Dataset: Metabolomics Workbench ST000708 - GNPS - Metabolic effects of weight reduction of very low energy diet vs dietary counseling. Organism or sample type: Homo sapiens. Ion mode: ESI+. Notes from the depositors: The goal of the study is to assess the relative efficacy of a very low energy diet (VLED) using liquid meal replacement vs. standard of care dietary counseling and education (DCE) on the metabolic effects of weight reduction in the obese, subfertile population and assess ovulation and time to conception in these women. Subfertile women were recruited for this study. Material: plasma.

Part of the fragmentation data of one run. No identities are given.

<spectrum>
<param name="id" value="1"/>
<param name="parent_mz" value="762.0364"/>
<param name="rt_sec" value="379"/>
<mz>124.9997 184.0730 185.0759 186.0770 187.0807 758.5708</mz>
<I>5 100 39 34 5 8</I>
</spectrum>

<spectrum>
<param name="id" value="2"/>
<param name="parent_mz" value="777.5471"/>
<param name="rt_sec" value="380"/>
<mz>184.0717 478.3294 490.2954 502.3297 521.2990 575.5037 605.5423 649.4232 737.4413 777.5422</mz>
<I>2 11 1 16 1 8 1 7 2 100</I>
</spectrum>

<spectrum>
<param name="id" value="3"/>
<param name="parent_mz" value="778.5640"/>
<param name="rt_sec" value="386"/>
<mz>184.0733 579.5361 637.5160 778.5532</mz>
<I>10 17 45 100</I>
</spectrum>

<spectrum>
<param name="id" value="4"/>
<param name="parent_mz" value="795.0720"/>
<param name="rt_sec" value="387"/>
<mz>184.0715 579.5331 623.5045 747.4926 780.5480 781.5416 782.5777 783.5788 784.5945 795.0838</mz>
<I>40 24 13 30 16 14 14 12 100 23</I>
</spectrum>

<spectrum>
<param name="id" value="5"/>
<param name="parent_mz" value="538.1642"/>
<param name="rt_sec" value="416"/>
<mz>147.0651 281.0510 282.0490 283.0464 328.9624 343.0169 417.0370 505.1063 521.1387 538.1631</mz>
<I>9 32 15 44 7 6 18 31 24 100</I>
</spectrum>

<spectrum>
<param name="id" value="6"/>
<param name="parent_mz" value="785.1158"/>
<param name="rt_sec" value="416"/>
<mz>184.0730 185.0767 760.5807 782.5615</mz>
<I>100 9 6 4</I>
</spectrum>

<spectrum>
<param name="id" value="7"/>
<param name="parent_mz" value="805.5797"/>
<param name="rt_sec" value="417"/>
<mz>184.0702 502.3299 503.3339 506.3614 507.3616 603.5336 663.4371 746.5319 765.4712 805.5718</mz>
<I>2 13 2 10 2 5 4 3 1 100</I>
</spectrum>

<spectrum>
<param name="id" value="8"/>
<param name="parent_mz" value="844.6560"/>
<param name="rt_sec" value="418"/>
<mz>184.0728 786.6013</mz>
<I>12 100</I>
</spectrum>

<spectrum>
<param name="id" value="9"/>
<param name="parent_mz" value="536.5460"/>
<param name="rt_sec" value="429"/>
<mz>252.2698 253.2731 264.2684 265.2721 266.2752 282.2796 283.2836 284.2851 506.5240 518.5225</mz>
<I>5 9 53 100 47 6 12 8 5 18</I>
</spectrum>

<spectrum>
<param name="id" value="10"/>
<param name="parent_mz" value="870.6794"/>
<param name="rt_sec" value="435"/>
<mz>184.0721 812.6154</mz>
<I>21 100</I>
</spectrum>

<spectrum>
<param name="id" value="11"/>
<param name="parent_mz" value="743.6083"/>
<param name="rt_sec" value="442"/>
<mz>184.0720 262.2548 580.5331 584.5753 602.5177 602.5812 700.5026 708.5212 725.6051 743.6031</mz>
<I>14 11 11 27 16 94 17 13 14 100</I>
</spectrum>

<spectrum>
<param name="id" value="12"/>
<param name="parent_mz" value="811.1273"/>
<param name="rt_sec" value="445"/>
<mz>184.0728 628.5337 751.5281 752.5297 788.6164 793.6522</mz>
<I>100 6 8 15 5 4</I>
</spectrum>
